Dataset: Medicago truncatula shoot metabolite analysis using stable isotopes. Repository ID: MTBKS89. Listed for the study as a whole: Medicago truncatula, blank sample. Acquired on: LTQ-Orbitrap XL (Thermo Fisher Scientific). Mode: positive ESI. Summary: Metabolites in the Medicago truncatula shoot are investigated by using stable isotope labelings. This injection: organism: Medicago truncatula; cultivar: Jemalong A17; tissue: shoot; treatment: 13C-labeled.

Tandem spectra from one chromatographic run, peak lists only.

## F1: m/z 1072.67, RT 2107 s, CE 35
peak_mz:
1056.81 1054.50 1043.05 1030.51 1029.53 1027.88 988.81 987.56 970.58 968.82 943.48 926.75 897.36 839.41 788.51 744.11 742.58 740.59 737.38 723.17 708.93 651.05 632.84 490.37 351.38
INTENSITY:
2681 2227 903 10000 552 1003 1664 2654 398 1154 1497 997 208 2402 1531 1345 778 804 1603 450 434 413 472 1252 920

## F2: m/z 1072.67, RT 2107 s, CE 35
peak_mz:
1054.61 1029.66 1028.50 996.03 987.88 986.42 965.87 953.73 939.37 934.29 933.10 927.81 909.37 906.37 903.79 879.65 707.43 646.08 629.15 622.64 605.21 558.88 552.65 497.55 485.40 478.85 353.42
INTENSITY:
1034 10000 1404 286 575 1360 285 242 504 640 737 416 648 399 885 572 379 523 339 580 347 401 676 385 421 1053 1266

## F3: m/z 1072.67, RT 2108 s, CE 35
peak_mz:
1054.21 1028.55 1025.48 1010.13 1009.12 992.31 991.11 987.47 976.02 929.48 926.60 919.65 900.28 886.55 874.76 832.16 825.67 732.47 508.41 502.62 497.40 464.07 364.35
INTENSITY:
4995 10000 1099 2428 3054 6665 2786 2075 1700 2437 1469 6709 1160 2546 1122 1166 314 4495 391 922 821 1055 469

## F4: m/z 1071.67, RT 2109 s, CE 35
peak_mz:
1055.46 1029.56 1028.56 995.70 993.64 941.94 907.66 809.56 739.41 720.34 674.36 649.37 600.67 583.18 551.65
INTENSITY:
310 10000 814 1293 285 356 479 620 249 244 533 326 364 420 282

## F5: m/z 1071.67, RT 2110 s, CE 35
peak_mz:
1028.43 1012.97 1009.89 995.08 987.82 956.93 925.96 853.81 840.78 827.85 806.91 782.45 752.41 708.49 646.50 630.26 549.44 508.30 443.42 408.88 347.05
INTENSITY:
9482 2595 2644 3315 1838 4927 10000 3740 3640 493 2175 1630 1539 3235 1021 1919 537 1932 3167 2549 2830

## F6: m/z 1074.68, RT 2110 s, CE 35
peak_mz:
1056.77 1056.05 1037.94 1030.45 1028.05 1011.41 998.77 996.82 993.19 989.86 988.99 987.89 967.70 955.17 818.94 762.82 742.47 740.69 720.23 695.11 676.58 478.69 419.89 406.81
INTENSITY:
9180 4282 1429 10000 1119 6455 742 753 1119 653 4812 946 1322 392 818 1742 1625 2288 1011 702 1021 4019 1035 433

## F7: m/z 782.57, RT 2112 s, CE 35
peak_mz:
764.78 763.71 747.10 738.40 737.32 729.22 723.52 722.36 719.25 717.84 701.12 678.47 599.27 598.13 571.15 520.17 503.27 502.48 501.13 485.21 466.97 457.34 456.73 439.40 421.20 367.12 263.17 261.45
INTENSITY:
3391 1453 4673 2214 1068 844 6309 7197 2352 1420 2961 703 1533 918 698 1090 5991 2681 718 2152 1122 10000 3098 4653 800 788 5400 718

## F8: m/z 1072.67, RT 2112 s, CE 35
peak_mz:
1056.39 1030.61 1029.98 1011.59 993.66 990.79 989.11 969.99 946.31 927.12 897.76 889.66 739.35 707.06 668.36 621.38 575.23 524.13 448.48 442.85 388.13
INTENSITY:
746 3269 10000 3704 912 1290 2769 1777 394 1747 2280 464 265 561 1265 773 296 2352 3130 750 555

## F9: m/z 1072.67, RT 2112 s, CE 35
peak_mz:
1055.81 1029.50 1010.66 995.70 994.62 972.56 966.44 950.75 913.69 904.52 903.09 884.78 859.97 855.23 832.61 807.45 736.72 721.66 713.69 681.53 674.15 607.76 497.88 497.18 409.63 369.63
INTENSITY:
1109 10000 2651 429 1569 1504 1815 1895 7520 1619 3250 2605 3792 1042 5903 2380 2212 1006 3303 1534 695 737 2261 1266 1042 1034

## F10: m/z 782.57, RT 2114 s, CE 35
peak_mz:
773.73 772.84 764.31 746.97 738.60 737.71 723.37 722.42 719.11 718.20 701.22 683.22 599.49 598.72 597.78 520.59 502.87 485.11 471.20 457.22 453.35 439.34 423.19 421.48 411.30 395.35 393.09 263.14
INTENSITY:
351 484 2040 2170 414 411 3293 5015 552 459 1134 540 542 839 512 499 5801 1128 350 10000 557 2839 1108 787 585 1221 394 4644

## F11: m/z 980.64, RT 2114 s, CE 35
peak_mz:
964.61 963.73 949.08 937.96 936.32 935.43 919.83 912.51 905.65 899.63 897.71 832.36 831.38 818.18 774.50 688.61 674.08 650.31 645.87 630.14 520.42 514.15 494.24 462.73 446.47 365.25 349.04 298.24
INTENSITY:
10000 9771 3223 3184 2408 578 452 578 6426 1266 4202 928 1648 3801 939 4082 1060 2900 1367 1283 2015 1675 2893 665 1401 1681 1004 618

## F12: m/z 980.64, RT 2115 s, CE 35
peak_mz:
963.05 948.55 935.61 907.67 897.55 896.48 877.41 844.60 832.31 830.01 814.54 813.73 800.12 755.89 704.64 703.17 691.40 632.32 627.47 594.68 555.42 525.35 489.47 420.31 408.45 399.43 367.69
INTENSITY:
4800 2373 4675 5186 1770 10000 2507 2318 4341 3508 1194 1729 7910 870 7368 5078 3643 875 7729 3965 6006 728 1837 3489 2362 2059 1921

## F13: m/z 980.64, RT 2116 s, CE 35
peak_mz:
964.91 964.05 946.55 937.28 914.50 872.05 858.97 829.85 812.67 799.82 746.35 731.34 726.18 691.64 690.79 645.48 641.56 629.76 625.69 598.64 596.69 579.62 539.61 516.54 449.82 446.40 445.73 327.48
INTENSITY:
10000 6304 2004 2932 2798 2083 1963 2571 3867 3865 5771 4570 4490 3496 9185 2327 2053 8257 4531 2534 3286 2118 5635 5830 2346 3938 3132 6616

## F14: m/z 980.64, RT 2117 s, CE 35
peak_mz:
962.40 950.25 937.67 936.42 920.01 905.34 843.85 829.45 814.72 813.89 752.85 743.69 693.92 692.72 689.33 671.45 645.01 643.34 627.43 626.64 589.53 581.17 563.74 557.96 523.44 464.64 355.84 315.35
INTENSITY:
1588 2145 6860 5249 4810 5151 6592 4441 3921 10000 1633 4226 1425 6182 1825 2299 5410 5259 3137 5015 1484 5098 2173 5000 1488 1912 3325 1422

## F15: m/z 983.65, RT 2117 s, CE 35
peak_mz:
942.71 941.90 938.69 937.16 894.41 883.43 863.49 832.19 813.55 799.15 711.44 708.75 707.61 705.61 693.45 690.85 667.58 664.08 634.36 629.77 628.62 627.55 587.79 472.97 465.39 458.44 365.92 310.27
INTENSITY:
4216 826 2517 2812 1035 1732 4211 2603 2825 3208 2072 4165 2769 2612 7808 10000 3445 1824 878 3401 1855 3770 3223 5078 2915 1885 3911 1182

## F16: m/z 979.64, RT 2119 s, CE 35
peak_mz:
963.36 946.54 945.62 935.39 933.42 868.69 862.29 819.77 813.05 805.64 795.66 778.82 743.81 740.06 734.75 687.47 673.13 672.50 657.66 653.98 586.59 571.57 569.43 514.69 494.91 491.44 462.48 445.21
INTENSITY:
3853 2478 2859 4143 5317 2290 3267 3855 2856 7759 2321 2371 8647 3455 2181 2976 3323 10000 2242 6284 2556 2556 2976 2288 1990 2578 2277 5249

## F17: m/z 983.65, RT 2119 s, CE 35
peak_mz:
965.45 937.47 919.78 898.35 885.51 839.34 837.60 835.74 832.24 816.23 707.48 689.79 677.41 660.25 649.54 643.21 585.48 581.45 536.18 512.29 507.23 414.21 390.36 332.53 285.04
INTENSITY:
10000 844 3684 2910 1680 1165 748 467 1302 1532 401 1071 1236 397 557 510 1100 1652 662 1517 919 1193 331 1334 2164

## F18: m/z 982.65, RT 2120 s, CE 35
peak_mz:
970.94 957.06 936.55 919.75 897.29 884.60 831.39 830.36 814.91 796.29 703.41 675.00 672.21 628.22 546.10 500.29 490.28 465.79 464.67 453.30 446.61 445.33 444.56 409.07 384.53 327.12 281.33
INTENSITY:
5762 9517 4365 3005 10000 6758 5283 5776 5396 1792 1304 7534 4187 953 1476 4297 1129 3357 2563 3933 957 2161 4624 2495 5908 2328 1031

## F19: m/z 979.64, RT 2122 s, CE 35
peak_mz:
964.91 963.27 937.42 877.24 855.90 840.61 812.84 798.77 783.76 775.30 731.70 708.57 673.41 663.19 631.91 552.65 507.26 485.28 452.41 429.19 393.00 354.97 350.19
INTENSITY:
3745 3770 4438 3760 5630 6562 8745 2080 10000 3867 2810 2556 1705 2810 5518 3274 2537 2443 7637 2367 1876 2710 4634

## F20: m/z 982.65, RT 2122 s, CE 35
peak_mz:
965.13 964.48 958.93 950.37 948.63 935.69 934.47 919.04 898.13 897.15 848.47 840.82 832.85 818.97 816.79 816.01 812.14 707.55 704.31 674.43 671.60 650.80 646.53 580.44 509.21 465.77 464.56 389.11
INTENSITY:
2382 10000 5869 2578 3198 5879 2225 3035 1769 5469 2686 4670 1844 1677 3662 1732 1971 2876 5571 4670 2920 2172 2832 3672 3186 5522 3887 4089

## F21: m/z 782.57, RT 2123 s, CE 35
peak_mz:
764.13 750.34 746.91 738.90 736.32 723.46 722.26 719.38 710.99 707.78 703.32 701.31 691.11 672.38 641.53 599.50 598.59 584.77 575.63 520.52 503.05 502.18 484.58 457.21 441.31 439.22 410.68 263.09
INTENSITY:
833 629 2642 591 643 10000 8184 1342 854 1023 1519 1191 903 619 803 1354 1698 687 668 1008 2367 2214 1776 6958 651 1688 630 1726

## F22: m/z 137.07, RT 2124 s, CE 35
peak_mz:
119.97 118.99 109.03 95.11 91.05 89.96 81.09
INTENSITY:
643 399 345 776 272 10000 328

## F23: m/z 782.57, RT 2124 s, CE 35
peak_mz:
766.45 765.75 764.93 762.26 747.41 739.57 724.46 723.07 720.04 719.03 704.50 702.36 698.77 684.62 653.09 599.74 521.59 503.12 485.55 458.40 453.57 440.23 415.49 376.19 349.09 345.44 342.56 263.21
INTENSITY:
10000 2307 2314 2157 1919 2263 7100 9668 4446 2593 2856 5049 3677 2688 2683 3447 3333 6621 2194 5254 2678 3958 3804 2927 2157 3171 1908 3440

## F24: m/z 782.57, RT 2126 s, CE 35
peak_mz:
770.65 764.45 750.15 747.30 746.35 723.41 722.42 718.77 710.97 700.95 697.97 671.96 663.66 641.84 625.87 599.45 598.56 520.58 503.26 502.45 457.24 456.21 439.39 411.11 375.44 369.87 367.26 262.92
INTENSITY:
469 2317 433 1392 501 6909 10000 1567 363 1527 334 413 359 406 346 927 1936 775 2213 2859 9048 347 2454 591 363 438 897 332

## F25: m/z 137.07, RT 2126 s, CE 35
peak_mz:
120.03 118.91 108.98 95.01 91.05 90.01 81.00
INTENSITY:
668 426 320 643 297 10000 429

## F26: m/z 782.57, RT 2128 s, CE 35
peak_mz:
766.02 765.23 764.16 763.04 747.26 738.02 723.47 722.59 721.91 718.99 718.03 701.10 683.37 599.60 598.70 597.89 502.97 485.14 457.27 441.25 439.25 423.35 421.37 411.38 395.35 393.46 282.12 263.24
INTENSITY:
290 378 844 734 2084 536 2688 5952 2524 863 327 964 322 1022 447 504 6313 1609 10000 460 1973 1109 688 688 652 458 386 1041

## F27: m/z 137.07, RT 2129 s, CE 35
peak_mz:
119.98 118.95 109.13 95.05 91.01 90.00 81.05
INTENSITY:
701 468 308 603 361 10000 407

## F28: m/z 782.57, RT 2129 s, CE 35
peak_mz:
766.26 765.44 748.55 747.90 738.34 729.19 724.45 722.98 720.35 719.45 702.19 684.37 658.55 642.50 598.28 597.54 504.00 502.82 471.82 458.25 457.05 440.38 439.31 421.51 414.47 411.17 396.37 394.16
INTENSITY:
814 2729 1215 2512 687 786 1515 797 1869 2225 2964 861 641 1072 678 675 5938 1749 818 10000 4500 1370 1462 746 637 1323 628 1505

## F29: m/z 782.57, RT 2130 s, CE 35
peak_mz:
764.88 764.20 747.33 746.65 737.67 723.47 722.29 719.60 718.78 701.01 599.55 598.51 520.40 503.16 502.52 485.12 457.20 439.15 423.46 421.56 413.25 411.37 395.43 393.27
INTENSITY:
239 1104 946 906 216 1410 3259 247 1405 847 295 211 276 3752 661 789 10000 2019 345 330 587 565 473 329

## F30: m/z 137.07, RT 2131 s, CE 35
peak_mz:
120.07 119.01 109.04 94.95 90.94 89.99 81.02
INTENSITY:
685 428 357 616 338 10000 454

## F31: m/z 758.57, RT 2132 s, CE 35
peak_mz:
740.63 739.56 738.67 715.48 713.66 713.04 712.37 708.03 697.35 695.70 694.31 673.47 667.09 658.58 628.69 616.70 607.57 601.57 600.47 599.59 594.38 573.26 564.64 550.36 521.04 502.67 496.31 478.58
INTENSITY:
4116 4995 3718 3328 2020 2678 3098 4407 2954 3618 1954 2478 7939 2123 2251 2305 1947 4604 5518 8623 1985 1934 3013 2485 2047 10000 4460 2429

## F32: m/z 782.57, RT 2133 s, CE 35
peak_mz:
764.33 758.98 747.23 746.33 737.57 723.48 722.48 721.71 718.77 701.18 694.51 682.96 651.06 614.67 599.32 598.43 520.55 503.08 485.04 467.48 457.32 456.71 439.38 421.36 411.35 395.45 393.37 377.37
INTENSITY:
1428 276 1292 252 316 2896 2954 437 626 834 263 240 252 240 230 545 217 3669 1033 278 10000 1188 1444 1276 645 324 607 403

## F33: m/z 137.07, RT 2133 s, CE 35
peak_mz:
120.06 118.91 109.11 95.15 91.03 90.01 81.07
INTENSITY:
709 495 396 847 396 10000 364

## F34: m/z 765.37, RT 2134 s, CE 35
peak_mz:
747.81 746.39 732.54 720.71 719.12 715.69 709.16 702.39 701.75 693.22 688.20 676.97 653.67 624.57 623.39 593.58 590.58 588.71 577.35 518.21 508.50 457.50 453.71 440.37 426.70 416.34 402.42 333.43
INTENSITY:
7617 10000 2966 6802 2847 1422 4004 2422 2800 1671 2179 1547 5913 3359 3416 2864 1499 3970 1483 2805 1804 4988 1700 1980 2305 2791 3154 1932

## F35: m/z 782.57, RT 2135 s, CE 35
peak_mz:
764.39 760.20 747.34 746.45 729.40 723.48 722.55 721.88 718.95 701.15 699.89 630.19 599.34 598.50 597.55 577.55 524.62 520.39 503.24 502.44 467.38 457.33 441.46 439.33 413.21 411.34 275.60 263.20
INTENSITY:
2072 411 944 540 927 5010 10000 3662 1150 2101 360 423 601 1755 670 377 363 875 5645 2366 385 9541 487 2981 688 1062 437 496

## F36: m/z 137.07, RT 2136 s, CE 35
peak_mz:
120.06 119.02 109.13 94.95 90.96 89.97 80.97
INTENSITY:
662 333 330 801 396 10000 393

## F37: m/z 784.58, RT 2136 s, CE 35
peak_mz:
767.80 766.60 748.84 739.71 738.37 737.70 725.51 724.28 710.49 700.46 699.38 692.01 627.31 601.53 599.70 576.46 560.64 522.29 504.45 502.37 486.21 478.34 459.55 458.94 458.28 456.66 451.32 398.28
INTENSITY:
2225 10000 2356 2705 4678 3105 4070 1974 1820 3240 6035 4111 2166 2035 2103 5249 2754 2078 4014 2433 2438 2263 9072 2108 4126 2036 3894 2117

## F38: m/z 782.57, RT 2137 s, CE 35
peak_mz:
764.80 747.40 737.65 736.64 723.56 722.36 719.90 719.00 718.32 701.33 695.19 684.75 641.59 604.80 599.40 597.79 543.26 520.48 502.77 485.15 457.29 448.91 439.38 410.99 395.21 393.77 323.44 261.36
INTENSITY:
1273 879 807 1630 9424 10000 511 1135 551 1224 799 745 2462 624 916 1131 1016 1290 6655 752 6704 681 797 1799 614 555 541 547

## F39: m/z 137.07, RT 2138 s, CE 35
peak_mz:
120.05 118.94 109.16 95.01 91.00 90.00 81.01
INTENSITY:
744 453 297 617 370 10000 365

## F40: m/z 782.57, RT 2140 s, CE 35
peak_mz:
765.56 748.55 747.66 740.89 737.01 734.37 724.68 722.58 702.51 698.79 656.16 648.03 642.33 637.31 610.51 600.42 577.77 521.51 503.52 502.63 491.69 458.25 457.52 410.20 371.36 351.47 323.25 316.47
INTENSITY:
6553 1832 3862 1246 2512 3469 10000 2551 1154 1467 1470 1614 3896 1644 3496 1324 1582 1538 3782 1198 1159 2023 2556 1246 1181 4216 1721 1229

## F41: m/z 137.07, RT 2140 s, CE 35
peak_mz:
120.05 118.93 109.09 95.09 91.01 89.98 81.04
INTENSITY:
786 480 328 615 271 10000 376

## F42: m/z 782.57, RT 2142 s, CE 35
peak_mz:
765.57 764.55 738.59 735.96 723.39 722.40 721.49 716.38 711.91 695.17 682.39 666.10 641.38 599.66 598.59 597.91 576.49 525.39 520.46 502.41 478.10 472.14 464.43 457.30 439.50 425.32 347.50 309.42
INTENSITY:
546 1301 370 580 9946 10000 3445 555 1122 962 383 649 889 2053 1907 1271 655 605 664 2781 580 572 413 765 612 712 712 418

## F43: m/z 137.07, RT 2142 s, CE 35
peak_mz:
119.98 118.99 109.01 95.00 91.04 89.97 81.08
INTENSITY:
605 432 302 705 335 10000 367

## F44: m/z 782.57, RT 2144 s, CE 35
peak_mz:
765.38 764.49 748.96 747.30 737.34 733.30 723.48 722.35 719.06 695.70 677.26 668.26 641.44 631.65 599.48 598.56 597.56 567.54 566.46 544.69 520.54 502.48 457.96 456.81 439.25 433.39 397.47 278.90
INTENSITY:
371 945 457 2476 471 285 7241 10000 363 377 697 320 969 392 900 692 297 362 316 322 1743 2003 786 312 558 322 348 477

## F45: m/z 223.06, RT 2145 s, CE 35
peak_mz:
209.05 207.06
INTENSITY:
2097 10000

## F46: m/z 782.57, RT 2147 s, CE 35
peak_mz:
764.67 762.27 759.35 756.12 747.06 738.60 737.94 728.99 723.52 722.50 721.84 700.90 696.79 641.67 615.43 606.45 599.62 598.67 576.42 520.43 502.44 479.75 478.68 456.70 427.44 323.07 275.40 237.27
INTENSITY:
1215 618 663 492 433 1224 448 380 6279 10000 1125 569 404 831 386 448 1615 1530 808 1156 4375 566 540 834 429 391 453 435

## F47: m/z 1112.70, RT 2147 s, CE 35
peak_mz:
1097.13 1095.92 1029.56 1014.39 966.89 964.64 963.76 952.75 944.31 889.36 864.75 851.51 832.75 808.76 805.49 787.71 784.06 743.25 704.51 658.43 633.35 618.46 561.35 523.88 514.04 496.29 487.71 344.15
INTENSITY:
2236 1886 10000 4915 5454 1057 1536 699 3445 3843 1219 1368 1975 2161 3125 1571 1418 4670 800 1516 2303 3008 904 1874 1263 1562 1462 541

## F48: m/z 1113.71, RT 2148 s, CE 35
peak_mz:
1079.97 1031.02 1016.18 982.63 968.55 967.52 948.43 947.50 776.33 745.73 743.19 705.33 702.47 690.29 514.26 461.53 383.97
INTENSITY:
4338 4373 4575 7144 4553 5278 1752 4050 2783 4507 10000 5820 7671 1548 854 3926 1831

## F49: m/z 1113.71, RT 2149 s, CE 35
peak_mz:
1096.90 1096.15 1082.47 1069.16 1013.23 995.87 966.58 948.64 947.75 937.30 910.53 889.62 832.68 750.27 743.72 643.99 517.17 441.02
INTENSITY:
4941 1642 3674 1953 948 4922 5845 3420 5615 7749 4402 7158 5488 4163 2153 10000 2800 3330

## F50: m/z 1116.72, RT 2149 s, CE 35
peak_mz:
1098.55 1084.78 1080.62 1072.86 1053.02 984.90 970.65 961.85 953.63 931.81 841.45 805.63 799.74 798.21 797.55 757.85 520.45 511.57 441.53 408.14 405.50 342.26
INTENSITY:
2194 3000 5928 6509 1514 2432 5854 2456 1498 10000 5381 3521 5024 1908 3906 3057 8174 1591 6230 2617 1372 3833

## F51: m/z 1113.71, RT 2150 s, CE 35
peak_mz:
1095.71 1068.79 1064.57 1051.71 1040.26 1036.35 1014.58 1013.76 967.30 965.84 961.81 833.59 779.06 773.11 761.52 738.66 717.13 707.23 592.42 513.14 512.45 510.39 415.42
INTENSITY:
1847 4329 1057 2157 2471 1604 839 2625 10000 2563 1682 1045 838 2888 4585 4194 2610 481 736 2427 4390 1696 1246
